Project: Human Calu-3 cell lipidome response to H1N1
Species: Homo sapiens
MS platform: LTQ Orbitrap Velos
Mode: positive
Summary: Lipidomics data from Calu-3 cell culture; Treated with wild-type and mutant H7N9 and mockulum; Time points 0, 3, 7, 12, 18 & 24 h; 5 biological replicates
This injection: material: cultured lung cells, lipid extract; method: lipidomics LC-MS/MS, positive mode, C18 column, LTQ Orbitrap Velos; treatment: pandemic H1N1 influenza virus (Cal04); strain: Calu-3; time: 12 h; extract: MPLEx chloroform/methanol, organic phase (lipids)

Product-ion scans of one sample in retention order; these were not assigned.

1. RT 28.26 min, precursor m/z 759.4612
183.9910  207 | 217.1355  120 | 219.1045  228 | 281.0768  70 | 468.1612  289 | 524.2897  999 | 630.1926  668 | 686.2815  209 | 741.3851  63 | 742.5056  134

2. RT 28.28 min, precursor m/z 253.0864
147.0984  50 | 151.0559  50 | 193.0148  318 | 195.0496  999 | 197.1863  53 | 207.2133  80 | 211.0468  579 | 217.1796  84 | 225.0783  76 | 235.0840  760

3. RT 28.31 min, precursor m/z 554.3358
183.9921  476 | 185.0080  183 | 186.0026  92 | 199.1661  264 | 207.0113  801 | 221.1207  178 | 311.2481  999 | 519.2878  325 | 536.5678  182 | 537.4540  214

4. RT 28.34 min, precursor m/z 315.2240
117.0301  999 | 187.1328  282 | 193.1715  86 | 207.1818  76 | 213.2026  152 | 241.2490  147 | 269.1422  318 | 297.2249  550 | 298.1158  240 | 306.7961  79

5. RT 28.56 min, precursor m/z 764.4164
285.1034  85 | 328.0534  158 | 546.2512  999 | 547.2684  136 | 579.5479  36 | 708.4164  40 | 736.4871  226 | 737.4905  77 | 746.7113  50 | 747.4301  32

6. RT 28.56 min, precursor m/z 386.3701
118.0853  15 | 283.2561  12 | 297.2748  65 | 310.3068  66 | 324.3224  109 | 325.3258  999 | 354.2965  172 | 368.3102  38

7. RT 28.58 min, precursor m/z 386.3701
283.3405  29 | 297.2784  64 | 301.0624  32 | 324.3589  128 | 325.3186  999 | 326.2319  57 | 327.2192  31 | 354.3089  292 | 368.3124  294 | 369.3083  100

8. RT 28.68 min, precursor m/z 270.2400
109.0999  25 | 158.1522  66 | 175.1461  44 | 179.0333  54 | 181.0312  54 | 193.1562  38 | 211.9101  106 | 229.9211  999 | 239.9163  297 | 270.2395  231

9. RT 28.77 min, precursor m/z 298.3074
193.9464  107 | 212.1977  245 | 235.0152  109 | 239.2847  233 | 252.0470  190 | 253.2245  171 | 263.1924  380 | 271.0775  203 | 280.2434  835 | 281.3415  999

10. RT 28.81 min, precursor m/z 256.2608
114.1349  64 | 140.1107  78 | 196.1505  120 | 197.0055  146 | 198.1398  136 | 214.0953  277 | 221.1160  147 | 228.1370  116 | 238.1242  999 | 239.2506  382

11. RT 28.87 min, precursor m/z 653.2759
99.0253  42 | 329.0932  180 | 352.9968  34 | 369.1782  84 | 385.1552  38 | 409.0585  159 | 485.0890  45 | 541.1506  577 | 597.2125  999 | 653.2742  406

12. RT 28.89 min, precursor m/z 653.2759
329.0761  31 | 369.1647  105 | 385.1542  25 | 447.1680  33 | 541.1760  105 | 597.2286  999 | 597.8812  29

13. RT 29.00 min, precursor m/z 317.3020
75.0229  369 | 89.1019  28 | 93.0475  999 | 107.0369  130 | 215.2169  23 | 233.1748  23 | 253.1833  23 | 271.1805  124 | 299.2065  968 | 300.0972  69

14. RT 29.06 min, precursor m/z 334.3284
210.2410  50 | 215.1700  94 | 219.1284  67 | 250.1437  101 | 274.1374  79 | 292.1095  122 | 299.2234  217 | 316.2165  538 | 317.1425  999 | 317.7494  134

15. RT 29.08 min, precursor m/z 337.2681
120.9420  78 | 221.0557  86 | 231.1660  60 | 277.1751  68 | 278.1784  65 | 279.2097  144 | 293.0796  53 | 305.0649  67 | 319.2197  999 | 320.2099  85

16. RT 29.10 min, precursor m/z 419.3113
127.0635  654 | 148.9800  155 | 265.2601  90 | 275.1335  999 | 293.2119  579 | 359.2166  56 | 361.3087  486 | 387.3480  82 | 401.3165  401 | 402.2469  88

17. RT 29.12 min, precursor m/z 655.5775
117.0687  44 | 223.1091  39 | 330.0945  24 | 331.0889  33 | 370.1821  17 | 411.0557  29 | 542.1531  78 | 543.1510  310 | 598.2147  102 | 599.2143  999

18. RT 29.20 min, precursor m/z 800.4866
183.9899  999 | 592.6424  265 | 615.5557  277 | 715.5118  161 | 724.4401  165 | 741.3953  286 | 756.5253  225 | 758.8475  151 | 764.3900  263 | 783.7142  399

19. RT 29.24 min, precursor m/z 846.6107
586.5389  88 | 639.6794  71 | 661.6555  999 | 759.5779  109 | 761.6631  186 | 786.4786  93 | 787.4530  88 | 801.2935  71 | 802.7174  100 | 828.5972  391

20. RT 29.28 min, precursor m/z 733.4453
184.0049  277 | 419.2784  25 | 592.6833  25 | 659.3564  26 | 660.3441  25 | 697.2047  42 | 698.4854  335 | 715.4033  151 | 716.4592  999 | 724.2498  30

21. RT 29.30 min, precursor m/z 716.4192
191.0844  85 | 207.1370  431 | 410.0924  999 | 508.3343  124 | 548.2543  396 | 604.3272  135 | 660.3376  260 | 697.6483  77 | 698.5138  176 | 699.4052  352

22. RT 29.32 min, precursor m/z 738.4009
184.0709  10 | 191.1408  23 | 213.1222  141 | 530.2564  12 | 532.2721  6 | 548.2660  229 | 738.4006  999

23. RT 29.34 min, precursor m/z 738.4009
213.0546  40 | 530.3685  48 | 532.4200  55 | 548.2752  999 | 549.2960  164 | 640.2521  22 | 679.5348  25 | 682.3672  27 | 695.4886  27 | 720.3844  77

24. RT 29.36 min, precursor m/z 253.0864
123.1314  67 | 193.0735  355 | 195.0745  893 | 197.1238  106 | 207.1832  144 | 211.0075  744 | 217.1517  273 | 225.2233  82 | 235.1471  999 | 236.1718  68

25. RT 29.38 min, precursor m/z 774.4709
184.0013  999 | 568.2238  39 | 591.4247  54 | 629.5253  39 | 633.4901  65 | 669.4502  40 | 676.6855  70 | 731.5135  119 | 756.7772  44 | 757.5305  51

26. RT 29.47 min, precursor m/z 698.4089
191.1365  47 | 311.3824  26 | 452.1862  155 | 508.2448  304 | 586.3236  89 | 600.5502  36 | 613.2649  24 | 642.3548  999 | 680.4172  54 | 681.4619  51

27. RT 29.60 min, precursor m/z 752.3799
102.1266  66 | 184.0710  73 | 191.1407  42 | 213.1222  113 | 532.1973  70 | 562.2446  332 | 563.2485  45 | 720.3901  74 | 722.3320  999 | 752.3777  549

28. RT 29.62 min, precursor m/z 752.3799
392.3558  83 | 562.3657  274 | 563.3695  56 | 696.4860  141 | 709.5511  87 | 720.4655  238 | 722.3768  999 | 734.6362  133 | 735.5321  102 | 737.3571  286

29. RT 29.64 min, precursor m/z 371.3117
129.0540  258 | 146.9947  258 | 194.9949  83 | 241.0877  330 | 253.2137  78 | 259.1347  999 | 311.0715  68 | 328.9431  353 | 353.1805  245 | 355.0683  440

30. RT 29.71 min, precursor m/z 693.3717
184.0358  999 | 505.3758  149 | 608.1899  178 | 612.5406  128 | 633.2030  460 | 635.4852  157 | 649.4327  165 | 650.3210  122 | 675.2460  348 | 676.3772  305

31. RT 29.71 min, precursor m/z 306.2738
90.9272  14 | 164.9184  43 | 220.0938  53 | 222.9731  26 | 227.9234  45 | 237.9172  18 | 264.9848  57 | 265.9381  68 | 275.9322  22 | 306.2731  999

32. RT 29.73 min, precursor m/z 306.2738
123.0629  189 | 180.1100  203 | 221.9821  133 | 246.0558  148 | 249.1357  163 | 260.1422  152 | 278.8858  138 | 288.1105  999 | 289.0500  315 | 306.2749  247

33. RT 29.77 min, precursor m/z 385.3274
101.1076  49 | 162.9642  934 | 241.1649  81 | 255.1477  60 | 281.1083  85 | 324.2885  999 | 337.3890  60 | 349.1208  56 | 367.2433  329 | 368.2261  100

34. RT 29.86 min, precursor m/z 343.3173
118.9536  377 | 125.1344  357 | 139.0401  454 | 231.1191  999 | 240.2138  332 | 243.0866  322 | 250.9885  403 | 269.2225  437 | 325.1941  794 | 326.2466  285

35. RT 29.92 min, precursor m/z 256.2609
168.1114  59 | 172.1566  43 | 196.1181  99 | 197.1480  109 | 198.0880  65 | 199.2367  85 | 212.1078  79 | 214.0442  101 | 238.1981  999 | 239.1463  558

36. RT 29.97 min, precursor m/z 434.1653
98.9832  999 | 99.9875  26 | 208.9505  145 | 209.9550  55 | 210.9477  261 | 211.9510  93 | 212.9438  56 | 237.0764  233 | 322.9091  33 | 323.9158  29

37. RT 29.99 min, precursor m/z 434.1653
209.8523  53 | 237.0690  321 | 320.9065  336 | 321.9345  477 | 322.9263  290 | 323.9291  239 | 324.9108  158 | 385.0994  999 | 416.2539  144 | 417.1122  414

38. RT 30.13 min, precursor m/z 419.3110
85.1123  145 | 127.0203  690 | 148.9812  136 | 265.1404  181 | 275.0764  999 | 293.0503  498 | 297.1371  186 | 401.2603  329 | 402.2309  145 | 419.3122  127

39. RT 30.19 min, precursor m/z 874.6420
590.3385  87 | 688.7451  68 | 689.7238  999 | 787.5065  340 | 789.1013  129 | 815.7096  49 | 830.3109  91 | 836.5898  53 | 838.4366  63 | 856.7300  96

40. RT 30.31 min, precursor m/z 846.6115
544.4191  37 | 639.8068  50 | 661.6971  999 | 748.7959  53 | 757.5029  42 | 759.6543  48 | 761.3591  54 | 787.6859  98 | 811.4209  61 | 828.5598  129

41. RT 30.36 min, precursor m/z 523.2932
117.0131  111 | 193.0204  93 | 221.0498  113 | 247.0767  18 | 297.1829  26 | 309.1170  93 | 325.1502  475 | 401.1891  999 | 445.2439  23 | 505.1975  35

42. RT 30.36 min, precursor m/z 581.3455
147.1148  73 | 184.0704  183 | 239.0443  66 | 263.0741  28 | 295.1075  35 | 337.0198  364 | 393.0814  489 | 469.1111  268 | 525.1728  999 | 526.1787  37

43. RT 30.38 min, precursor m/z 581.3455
469.2260  85 | 497.0410  80 | 521.3405  118 | 523.5713  59 | 525.1876  999 | 526.2617  312 | 545.4399  66 | 562.5397  55 | 563.5482  276 | 564.4692  179

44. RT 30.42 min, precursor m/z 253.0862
169.0438  44 | 177.1105  63 | 193.0260  331 | 194.9772  675 | 197.0868  84 | 207.2442  83 | 210.9565  747 | 211.8065  42 | 217.1698  158 | 235.1642  999

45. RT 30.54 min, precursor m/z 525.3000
116.9669  150 | 325.1259  147 | 326.1545  454 | 327.2357  310 | 401.1952  120 | 402.2216  678 | 403.1931  999 | 469.1145  109 | 507.3073  251 | 508.4670  110

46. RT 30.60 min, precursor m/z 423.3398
263.2323  62 | 285.1626  59 | 338.1738  69 | 363.2152  191 | 365.1391  92 | 378.2495  69 | 387.2694  86 | 405.3501  999 | 406.3436  242 | 414.6706  198

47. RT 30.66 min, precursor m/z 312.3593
253.8871  17 | 277.2778  7 | 295.2878  12 | 312.3590  999

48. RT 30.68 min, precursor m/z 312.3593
95.1269  75 | 183.1365  167 | 227.1320  74 | 252.1195  112 | 254.2553  64 | 256.2255  141 | 267.1780  197 | 277.3023  252 | 294.2413  454 | 295.2885  999

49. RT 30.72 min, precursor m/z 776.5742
184.0354  239 | 392.3602  130 | 406.3159  76 | 522.4562  125 | 591.6602  999 | 691.2870  99 | 734.5219  74 | 741.0309  80 | 758.5254  234 | 759.6896  100

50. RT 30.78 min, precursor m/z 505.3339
421.2578  145 | 446.2874  137 | 461.1267  117 | 469.4384  156 | 481.7514  126 | 487.3905  999 | 488.2986  743 | 489.0335  929 | 496.6813  712 | 497.5593  215

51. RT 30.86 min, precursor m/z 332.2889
211.0362  137 | 237.1189  89 | 247.1089  89 | 248.0370  131 | 253.0330  101 | 269.2032  104 | 271.8634  89 | 290.2547  999 | 314.2161  648 | 315.1687  588

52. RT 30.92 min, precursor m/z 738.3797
184.0717  12 | 229.0966  49 | 532.2323  13 | 533.2386  14 | 545.2435  15 | 546.2457  13 | 548.2443  105 | 694.3372  101 | 695.3406  236 | 738.3789  999

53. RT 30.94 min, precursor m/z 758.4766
184.0162  999 | 281.0678  388 | 355.0888  81 | 364.3666  77 | 429.1937  147 | 503.1224  239 | 698.2760  68 | 699.4799  86 | 740.4731  226 | 741.6765  111

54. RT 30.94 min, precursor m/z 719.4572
135.0793  35 | 136.0819  20 | 149.0949  21 | 184.0712  999 | 185.0748  108 | 191.1408  316 | 192.1442  221 | 193.1472  63 | 500.2648  13 | 719.4468  82

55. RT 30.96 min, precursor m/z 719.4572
184.0032  120 | 191.1087  22 | 192.1507  48 | 501.4402  20 | 533.2471  34 | 534.1652  41 | 645.3975  99 | 646.3781  206 | 701.2705  89 | 702.4308  999

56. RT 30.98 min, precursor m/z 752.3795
477.3537  93 | 530.2769  843 | 546.3712  102 | 548.3619  64 | 562.2690  999 | 563.2624  100 | 695.3408  108 | 696.4120  74 | 708.4021  66 | 709.4114  122

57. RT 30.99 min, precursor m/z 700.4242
129.1219  52 | 184.0709  275 | 191.1404  148 | 192.1444  61 | 221.0831  56 | 264.0922  193 | 338.9110  53 | 482.2577  394 | 580.3310  57 | 700.4236  999

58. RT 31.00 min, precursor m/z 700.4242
191.1340  487 | 410.1939  443 | 482.3759  809 | 508.3913  166 | 588.4036  279 | 615.3107  280 | 644.3930  999 | 648.0580  129 | 682.0056  227 | 682.6268  213

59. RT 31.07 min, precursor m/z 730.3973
184.0648  141 | 496.3849  549 | 524.3480  643 | 643.4598  165 | 670.1677  148 | 671.1794  172 | 674.4246  999 | 702.4220  400 | 712.6329  204 | 713.4507  191

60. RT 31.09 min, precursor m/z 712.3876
354.9419  80 | 522.3420  110 | 600.3858  148 | 613.7194  71 | 652.4435  113 | 653.6946  59 | 656.4292  367 | 684.4156  999 | 694.5164  156 | 703.4277  57

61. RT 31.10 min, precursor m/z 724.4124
135.0790  48 | 191.1408  133 | 192.1442  70 | 213.1224  560 | 214.1258  309 | 215.1288  29 | 532.2720  402 | 533.2749  999 | 534.2775  337 | 724.4128  321

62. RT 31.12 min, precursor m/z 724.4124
213.1024  21 | 214.0872  13 | 532.3317  462 | 533.2709  999 | 534.2847  314

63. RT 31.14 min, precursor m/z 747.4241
183.9818  999 | 185.0360  261 | 329.2823  107 | 548.5726  126 | 563.4893  218 | 649.5774  114 | 650.5424  117 | 688.0157  121 | 730.7075  411 | 731.5692  205

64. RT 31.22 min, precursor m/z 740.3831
548.4240  325 | 549.3513  999 | 550.3429  519 | 680.5120  47 | 681.6016  216 | 696.3962  45 | 697.4309  132 | 703.8202  35 | 721.7499  66 | 723.4570  55

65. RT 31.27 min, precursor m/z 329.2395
174.9615  51 | 202.9164  52 | 209.0987  168 | 251.0134  479 | 252.9568  999 | 268.3136  172 | 269.1616  57 | 293.1965  52 | 311.1788  395 | 312.1731  101

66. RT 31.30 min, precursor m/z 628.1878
190.8141  199 | 218.1269  219 | 269.2199  276 | 309.2934  226 | 341.3756  999 | 342.4132  575 | 503.3340  214 | 522.9065  209 | 597.4025  191 | 610.4634  178

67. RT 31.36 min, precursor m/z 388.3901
228.2876  43 | 269.2443  109 | 296.2963  508 | 330.3103  104 | 343.2201  102 | 347.1845  999 | 365.2331  54 | 370.2745  321 | 371.2881  786 | 379.4108  63

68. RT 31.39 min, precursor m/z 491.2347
207.9726  35 | 208.9816  53 | 222.9744  20 | 223.9756  123 | 224.9763  999 | 263.2344  26 | 487.2032  126 | 488.2166  20 | 489.2190  389 | 491.2343  613

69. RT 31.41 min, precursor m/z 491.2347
207.0383  81 | 403.1271  114 | 431.3615  186 | 433.2626  124 | 473.3257  663 | 474.3670  91 | 482.3578  92 | 487.2733  190 | 488.2294  118 | 489.1885  999

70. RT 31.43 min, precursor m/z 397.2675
255.2819  108 | 271.2233  238 | 299.2059  255 | 309.2487  126 | 337.3599  158 | 338.2997  210 | 339.2097  178 | 351.2971  113 | 361.2792  172 | 379.3357  999

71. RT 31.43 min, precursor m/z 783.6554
146.9800  768 | 184.0710  999 | 185.0749  87 | 207.9966  35 | 312.9415  36 | 577.5043  44 | 578.5157  294 | 599.4882  64 | 600.4968  454 | 724.4861  147

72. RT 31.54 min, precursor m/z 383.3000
180.0512  5 | 299.3608  5 | 323.2247  14 | 383.2974  999

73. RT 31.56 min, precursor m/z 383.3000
211.1024  82 | 253.2126  54 | 257.1917  50 | 285.2880  69 | 323.2177  999 | 324.2416  201 | 342.3971  95 | 347.3474  60 | 365.3178  741 | 366.1066  53

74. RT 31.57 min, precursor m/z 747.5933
183.9549  999 | 185.0497  123 | 407.3897  136 | 463.1917  133 | 481.3960  44 | 606.5895  117 | 649.6122  43 | 711.3611  44 | 729.3967  146 | 738.5787  44

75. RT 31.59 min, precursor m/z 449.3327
295.2441  110 | 389.2302  299 | 391.3864  104 | 393.2206  198 | 405.3967  146 | 407.1671  125 | 413.4212  93 | 431.3109  999 | 432.2046  318 | 433.5079  105

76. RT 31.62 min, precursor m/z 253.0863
151.0925  55 | 168.9290  92 | 175.0529  170 | 177.1319  68 | 193.0194  308 | 195.0203  671 | 209.1472  61 | 210.9435  644 | 217.2724  70 | 235.1892  999

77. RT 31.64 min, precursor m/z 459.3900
116.9741  42 | 134.0006  187 | 134.9845  32 | 158.0001  124 | 173.0306  56 | 175.0265  999 | 193.0367  23 | 339.2874  23 | 401.2424  69 | 403.1975  84

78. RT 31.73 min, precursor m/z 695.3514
294.9025  208 | 327.1839  226 | 329.2294  316 | 621.6140  341 | 634.5790  371 | 635.6594  616 | 636.7112  356 | 676.8643  732 | 677.5654  999 | 678.4770  228

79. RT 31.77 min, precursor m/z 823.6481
423.3141  999 | 539.1014  22 | 721.3798  14 | 736.8691  18 | 764.6337  116 | 779.9528  16 | 781.3414  40 | 805.4818  20 | 806.4388  25 | 814.5696  18

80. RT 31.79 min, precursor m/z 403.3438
176.1403  49 | 230.1495  39 | 255.1730  37 | 256.2450  33 | 357.4286  34 | 366.3512  268 | 367.3184  585 | 383.3632  41 | 384.3335  513 | 385.3623  999

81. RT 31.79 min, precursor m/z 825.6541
146.9798  100 | 184.0711  999 | 185.0744  93 | 227.0885  70 | 541.1909  64 | 642.5134  64 | 652.5370  67 | 727.6113  58 | 766.5676  80 | 816.8645  64

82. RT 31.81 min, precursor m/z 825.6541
423.4019  485 | 424.3230  999 | 425.3076  452 | 541.2492  32 | 618.7280  25 | 640.7254  67 | 765.6149  24 | 766.7120  104 | 807.5883  88 | 816.2214  29

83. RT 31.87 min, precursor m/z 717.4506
184.0626  46 | 191.0848  53 | 329.2173  67 | 481.3922  73 | 635.6861  105 | 644.3365  301 | 654.2986  47 | 657.5828  83 | 699.6559  213 | 700.4430  999

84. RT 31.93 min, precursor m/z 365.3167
159.1320  197 | 184.9827  147 | 203.1789  80 | 249.0961  106 | 253.1735  76 | 305.0986  190 | 307.2319  82 | 329.3102  73 | 347.3197  999 | 348.1685  95

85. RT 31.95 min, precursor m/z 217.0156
129.1040  92 | 134.9088  47 | 155.1287  322 | 157.1438  999 | 158.0460  49 | 161.0835  97 | 173.0877  282 | 175.1681  102 | 176.0334  180 | 199.1929  425

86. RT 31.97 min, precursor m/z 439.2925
233.1487  200 | 309.3147  182 | 324.8502  412 | 326.9426  322 | 351.2318  141 | 379.2845  218 | 412.3331  184 | 421.2892  999 | 422.2885  439 | 423.2056  143

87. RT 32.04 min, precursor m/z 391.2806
71.0947  183 | 113.0262  734 | 148.9283  739 | 167.0399  132 | 233.1320  47 | 251.1088  31 | 261.0914  999 | 279.0858  980 | 373.4318  43 | 374.2830  21

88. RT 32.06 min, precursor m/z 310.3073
205.2544  46 | 212.2422  37 | 222.0916  107 | 226.1138  80 | 240.0990  35 | 251.1705  103 | 266.2050  106 | 275.3056  572 | 292.2474  247 | 293.2282  999

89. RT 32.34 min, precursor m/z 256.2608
144.1646  77 | 185.0364  58 | 196.1159  132 | 198.1704  72 | 212.1689  98 | 214.1363  94 | 214.9516  70 | 220.1583  175 | 238.2361  999 | 239.1888  467

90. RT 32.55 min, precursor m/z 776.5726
184.0437  450 | 450.1836  110 | 591.5288  999 | 635.7385  115 | 709.2825  88 | 717.5524  99 | 718.8966  90 | 733.5637  150 | 758.5066  227 | 759.6646  210

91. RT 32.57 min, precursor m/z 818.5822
183.9928  155 | 543.3295  92 | 633.7177  999 | 660.2383  191 | 731.5699  211 | 733.3148  82 | 759.5291  337 | 775.3334  113 | 800.6984  389 | 801.7394  161

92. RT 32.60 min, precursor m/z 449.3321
335.3204  122 | 389.2573  383 | 391.2709  239 | 405.2206  120 | 413.2410  99 | 417.2248  136 | 431.3671  999 | 432.2948  196 | 433.3347  96 | 440.7635  108

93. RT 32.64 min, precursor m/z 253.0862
161.1297  65 | 169.0623  79 | 177.1465  69 | 193.0288  231 | 195.0563  704 | 197.0918  90 | 207.1456  99 | 210.9552  547 | 217.1474  203 | 235.1192  999

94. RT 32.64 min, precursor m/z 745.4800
105.0325  17 | 117.0687  166 | 124.9989  19 | 163.1097  27 | 184.0713  999 | 185.0748  76 | 193.0989  230 | 219.1717  302 | 295.1465  15 | 745.4775  48

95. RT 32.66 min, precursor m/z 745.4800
184.1048  75 | 203.1475  57 | 219.1048  999 | 503.3123  35 | 604.6278  28 | 623.3527  23 | 672.3330  155 | 689.4073  23 | 727.6234  58 | 728.5070  294

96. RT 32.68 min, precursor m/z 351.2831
179.1437  95 | 266.2224  168 | 281.2183  102 | 291.3015  242 | 293.1718  171 | 305.2960  103 | 315.1646  114 | 323.2034  103 | 333.2590  999 | 334.1862  125

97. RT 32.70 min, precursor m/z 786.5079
184.0419  999 | 500.5258  102 | 601.5089  171 | 683.3517  99 | 701.7513  147 | 726.5402  153 | 727.6045  223 | 730.4182  329 | 744.2432  132 | 768.5140  387

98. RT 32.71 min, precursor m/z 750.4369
152.0049  38 | 184.0712  85 | 185.0914  18 | 219.1716  63 | 241.1532  18 | 314.1075  208 | 370.1698  77 | 532.2715  194 | 588.3336  17 | 750.4370  999

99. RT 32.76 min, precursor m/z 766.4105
133.0845  118 | 146.9798  118 | 184.0711  753 | 247.2035  54 | 291.2285  66 | 561.5097  37 | 667.8060  37 | 668.4671  76 | 707.4841  116 | 766.4106  999

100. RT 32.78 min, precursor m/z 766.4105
184.0270  222 | 548.3434  128 | 625.5848  224 | 668.4524  250 | 706.4163  162 | 707.5538  999 | 708.6824  149 | 748.3473  416 | 749.4567  926 | 766.4043  351

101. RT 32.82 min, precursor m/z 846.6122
659.6147  47 | 660.6703  52 | 661.6205  999 | 662.3790  122 | 759.6299  63 | 761.0830  83 | 787.5117  80 | 788.4990  58 | 828.5696  231 | 829.6819  73

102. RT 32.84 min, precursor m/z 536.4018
180.9974  53 | 240.0208  118 | 280.9541  206 | 416.4421  53 | 477.3556  49 | 503.0849  464 | 504.3326  41 | 518.3569  212 | 519.1276  999 | 520.1782  152

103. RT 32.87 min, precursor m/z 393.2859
109.1005  81 | 149.0216  999 | 150.0249  895 | 151.0262  382 | 155.0086  163 | 168.0360  96 | 169.0361  54 | 217.0166  66 | 337.0201  94 | 393.2897  449

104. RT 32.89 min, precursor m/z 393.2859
113.0614  262 | 114.0862  244 | 149.0162  672 | 149.9856  692 | 150.9812  393 | 262.0982  234 | 263.0791  397 | 280.1094  657 | 281.0893  999 | 375.2784  306

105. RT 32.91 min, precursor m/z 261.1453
113.0191  683 | 119.1521  736 | 135.1142  882 | 176.9838  822 | 186.0579  726 | 204.0426  999 | 206.2295  797 | 215.1377  700 | 236.1301  748 | 246.8626  687

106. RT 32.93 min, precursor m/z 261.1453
201.1565  380 | 203.1392  261 | 205.1311  255 | 215.0373  192 | 216.1480  336 | 218.0745  198 | 225.1661  380 | 243.2157  999 | 244.0863  284 | 256.9957  294

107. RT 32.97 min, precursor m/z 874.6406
590.3116  56 | 689.6497  999 | 754.4760  83 | 760.2704  53 | 772.4381  52 | 776.7765  86 | 787.4486  131 | 789.7164  149 | 842.4088  72 | 856.6611  100

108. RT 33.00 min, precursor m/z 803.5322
184.1255  407 | 413.3230  999 | 435.2962  124 | 618.6313  284 | 705.6276  151 | 718.5250  199 | 745.6887  223 | 757.1490  161 | 759.8517  273 | 785.5284  144

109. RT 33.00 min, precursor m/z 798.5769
120.9649  66 | 184.0710  999 | 207.9953  382 | 244.1638  66 | 381.9588  77 | 382.8448  66 | 431.7942  70 | 457.2898  73 | 496.3138  62 | 721.4803  66

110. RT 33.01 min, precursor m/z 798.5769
184.0989  221 | 208.0591  87 | 591.6093  999 | 711.5869  148 | 739.5620  359 | 740.3737  56 | 754.3966  67 | 780.5919  211 | 781.4949  152 | 798.5765  327

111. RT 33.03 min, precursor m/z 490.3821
391.2359  999 | 392.7187  95 | 401.9249  97 | 405.3073  126 | 434.1862  116 | 445.4967  188 | 472.3915  457 | 473.3245  118 | 481.1853  181 | 481.9744  146

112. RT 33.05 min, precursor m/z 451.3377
244.9806  157 | 319.2465  101 | 386.8312  135 | 391.4158  272 | 392.4059  184 | 395.0494  106 | 407.2072  129 | 433.2674  999 | 434.1370  237 | 443.0682  298

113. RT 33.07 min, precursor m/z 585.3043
194.9719  999 | 371.2971  167 | 413.3296  236 | 453.2987  89 | 500.1864  111 | 525.1880  183 | 567.2982  583 | 568.1917  160 | 569.1384  100 | 576.3940  107

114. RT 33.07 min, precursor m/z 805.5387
116.9415  56 | 133.0847  220 | 184.0710  999 | 185.0744  102 | 203.1529  54 | 230.7780  54 | 325.8152  52 | 547.4352  50 | 679.3568  63 | 693.3065  58

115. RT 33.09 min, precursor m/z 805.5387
413.2521  356 | 414.2832  615 | 415.3295  174 | 602.6311  108 | 619.6077  110 | 620.6640  969 | 662.5703  498 | 707.7015  142 | 787.5442  376 | 788.5621  999

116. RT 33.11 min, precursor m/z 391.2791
71.0999  59 | 113.0804  228 | 148.9476  824 | 166.9680  182 | 261.0245  216 | 279.0868  999

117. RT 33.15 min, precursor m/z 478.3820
371.1265  102 | 384.3806  102 | 391.3188  192 | 404.4238  205 | 418.2980  147 | 420.1520  270 | 459.4240  150 | 460.3756  674 | 461.3762  999 | 469.4768  118

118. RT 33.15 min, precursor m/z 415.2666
171.0032  133 | 172.0067  72 | 173.0089  14 | 189.0134  290 | 190.0170  172 | 191.0185  50 | 301.1375  385 | 302.1409  939 | 303.1433  335 | 415.2671  999
